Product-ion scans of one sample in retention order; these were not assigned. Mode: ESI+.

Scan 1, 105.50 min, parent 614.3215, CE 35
# m/z	abundance %
393.1346	12
523.8099	31
541.8940	18
542.6558	9
551.9088	10
554.6195	12
565.5114	11
569.3935	15
570.0042	43
582.9047	18
587.4728	15
590.5363	14
595.7590	100
596.6916	62
598.8438	19
599.7809	42
600.5965	10
606.1309	9

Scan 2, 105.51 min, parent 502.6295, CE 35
# m/z	abundance %
413.0069	7
447.2528	6
457.4794	7
458.6874	25
459.8153	15
460.9358	15
461.6505	9
467.2017	9
471.0065	6
477.1834	7
480.1010	6
484.3864	92
485.1348	29
486.0328	13
487.1041	100
488.0293	18
493.4599	20
494.3437	7

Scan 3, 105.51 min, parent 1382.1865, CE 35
# m/z	abundance %
1313.9877	19
1357.0819	100

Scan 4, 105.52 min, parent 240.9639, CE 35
# m/z	abundance %
198.2225	2
213.1391	5
222.9309	100
225.1562	2

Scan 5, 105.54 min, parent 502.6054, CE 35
# m/z	abundance %
322.0998	10
437.4277	10
440.0354	10
457.0638	12
458.2809	32
461.1935	15
462.8873	10
465.8076	10
471.0985	19
480.4050	12
482.2908	31
483.9536	82
484.8426	91
486.0902	12
487.2399	100
488.3967	14
490.8079	11
493.2817	31

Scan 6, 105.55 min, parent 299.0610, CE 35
# m/z	abundance %
190.9668	5
242.2343	4
243.1981	3
253.0296	3
254.0955	10
254.9575	3
256.0534	3
257.8962	6
267.0238	5
269.0778	3
270.9413	12
272.0495	6
278.0688	3
280.9564	100
281.9883	6
283.0286	12
287.9676	4
289.8306	6

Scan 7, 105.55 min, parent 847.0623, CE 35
# m/z	abundance %
686.6489	22
756.6520	16
761.8922	14
766.7173	24
784.6945	31
801.8144	32
804.4154	24
811.0414	11
816.8594	34
818.6945	16
820.5761	19
823.4661	17
825.5560	13
828.4318	22
829.3818	23
832.5359	53
837.8399	100
842.6890	17

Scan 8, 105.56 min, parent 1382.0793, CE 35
# m/z	abundance %
1138.7913	92
1336.8798	100

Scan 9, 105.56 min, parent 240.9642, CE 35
# m/z	abundance %
185.1272	2
196.9406	3
199.1490	3
213.1884	5
222.9318	100
224.2355	3
225.1841	2

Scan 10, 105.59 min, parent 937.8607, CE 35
# m/z	abundance %
431.0364	29
435.0090	26
435.8879	11
686.6312	10
801.3372	19
831.5904	8
849.6234	48
850.9714	14
858.7505	9
866.2511	9
867.1722	13
894.0715	12
894.8072	12
899.1277	25
908.5907	26
920.0646	100
924.6292	33
927.5688	11

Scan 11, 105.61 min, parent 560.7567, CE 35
# m/z	abundance %
337.2647	7
414.0339	6
455.4531	11
470.1879	6
499.7405	9
502.8278	6
518.9616	7
519.8914	15
529.3763	37
530.8193	13
533.7403	6
537.9823	6
542.7129	100
543.3745	9
545.1103	12
549.9030	7
551.9761	44
554.0074	18

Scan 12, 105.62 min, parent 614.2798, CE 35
# m/z	abundance %
513.9603	9
523.6192	12
542.4755	12
554.7874	11
567.7203	17
568.5674	14
571.8401	12
585.9946	20
586.9835	14
591.8901	46
593.3713	13
595.7560	100
596.5034	60
598.7783	32
599.9293	19
601.7690	13
605.6526	18
608.9714	14

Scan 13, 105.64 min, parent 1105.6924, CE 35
# m/z	abundance %
1016.4406	39
1033.4639	43
1063.4838	25
1064.5909	93
1066.1044	100

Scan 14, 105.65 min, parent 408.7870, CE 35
# m/z	abundance %
318.8992	100
346.0696	3
346.9422	6
350.9642	12
362.2956	5
363.1136	5
364.1577	56
365.1628	15
365.9491	3
366.9281	7
368.7847	5
376.8289	4
385.0388	4
390.7029	34
391.8416	14
393.0070	3
393.9869	4
400.1506	5

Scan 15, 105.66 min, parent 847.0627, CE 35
# m/z	abundance %
590.8300	45
717.9287	39
732.6369	23
754.2828	30
756.5457	56
767.3834	17
774.8900	28
800.1916	18
802.5225	40
814.6787	70
820.3087	22
825.3079	13
828.4341	76
829.4493	23
830.7931	18
831.5134	15
832.1674	100
837.2200	31

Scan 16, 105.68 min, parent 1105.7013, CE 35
# m/z	abundance %
1001.7925	19
1047.3395	17
1059.1150	19
1062.5669	21
1090.5027	100

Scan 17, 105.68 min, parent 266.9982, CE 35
# m/z	abundance %
197.2240	2
222.9611	5
225.0281	3
234.8161	15
238.9753	2
248.8244	100
249.9561	4
251.0753	71
252.2414	4

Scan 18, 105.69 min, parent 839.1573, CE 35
# m/z	abundance %
656.9870	35
722.8353	69
748.6371	31
749.5187	22
767.0117	54
777.5809	29
781.7461	35
790.3292	30
792.6998	60
794.4112	100
809.3428	27
816.2365	35
820.9429	58
821.6990	22
823.6819	23
828.3519	31
831.1422	23
834.8931	40

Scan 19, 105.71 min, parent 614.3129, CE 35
# m/z	abundance %
443.1429	10
523.6066	26
541.1119	34
541.7359	14
567.9752	14
568.9788	14
569.6782	24
571.8609	11
572.9553	39
576.7490	13
583.7502	55
590.2813	12
593.6445	10
595.8369	52
596.6082	40
599.8563	22
602.4145	16
604.7380	100

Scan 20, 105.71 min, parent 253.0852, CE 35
# m/z	abundance %
150.9690	24
152.1648	4
155.0107	4
169.0699	4
170.1186	4
179.0273	5
183.0969	4
192.9815	4
207.1224	8
209.0732	33
210.1993	10
212.0989	4
223.9772	12
225.1158	40
226.0478	6
232.9566	4
234.8978	100
238.1665	10

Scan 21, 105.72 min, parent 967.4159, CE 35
# m/z	abundance %
679.8566	46
863.8326	32
878.4022	100
887.9144	38
911.5858	81
924.6920	47
929.2491	42
949.4059	13

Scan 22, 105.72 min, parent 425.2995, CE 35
# m/z	abundance %
363.3188	5
363.9553	7
365.9592	9
378.9135	7
382.1025	5
384.1031	8
393.8561	5
397.9362	6
404.8612	9
406.8095	100
407.7363	31
409.0573	8
410.0099	10
410.9516	9
411.9339	12
413.1185	5
416.1227	15
420.1215	7

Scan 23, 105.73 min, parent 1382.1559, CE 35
# m/z	abundance %
1290.5591	100

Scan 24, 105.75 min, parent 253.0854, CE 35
# m/z	abundance %
128.9284	3
133.0480	4
145.1897	5
151.0026	25
169.1878	3
170.9971	7
183.0590	4
197.0531	7
207.2545	2
208.2662	2
208.9821	16
225.0618	29
230.1899	3
234.8790	100
235.8843	8
237.0394	2

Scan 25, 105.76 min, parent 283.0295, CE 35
# m/z	abundance %
238.7435	4
264.9176	100
266.1137	25
267.0959	46
273.7612	7

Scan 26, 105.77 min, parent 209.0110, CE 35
# m/z	abundance %
181.0678	2
191.0242	100
192.9315	26

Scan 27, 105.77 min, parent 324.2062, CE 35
# m/z	abundance %
212.1242	2
268.2403	100
281.0918	4
282.8586	5
297.0872	5
305.8943	26
306.9211	23
308.1112	2
309.1104	7
314.7355	3

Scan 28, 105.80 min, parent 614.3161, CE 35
# m/z	abundance %
315.2289	14
526.0392	13
534.0355	12
552.9648	18
566.8068	13
568.6808	19
570.7352	11
576.9649	15
583.5342	12
585.7213	23
593.9566	22
595.8651	100
596.8195	21
598.7531	85
599.8950	13
600.8153	11
602.5826	13
604.8046	44

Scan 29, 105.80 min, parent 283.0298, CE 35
# m/z	abundance %
212.9845	2
225.0607	3
240.9915	2
241.9594	5
251.0283	5
260.9531	3
264.9540	100
266.0735	14
266.9995	51
268.1481	4
268.9739	6
280.8278	2

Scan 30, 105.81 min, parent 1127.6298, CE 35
# m/z	abundance %
1084.2092	100

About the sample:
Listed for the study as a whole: Petroselinum crispum, blank sample
Mass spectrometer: LTQ-FT (Thermo Fisher Scientific)
Sample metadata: organism: Petroselinum crispum; cultivar: Paramount; treatment: cultivation shelf grown
Title: LC-MS analysis of parsley
Accession: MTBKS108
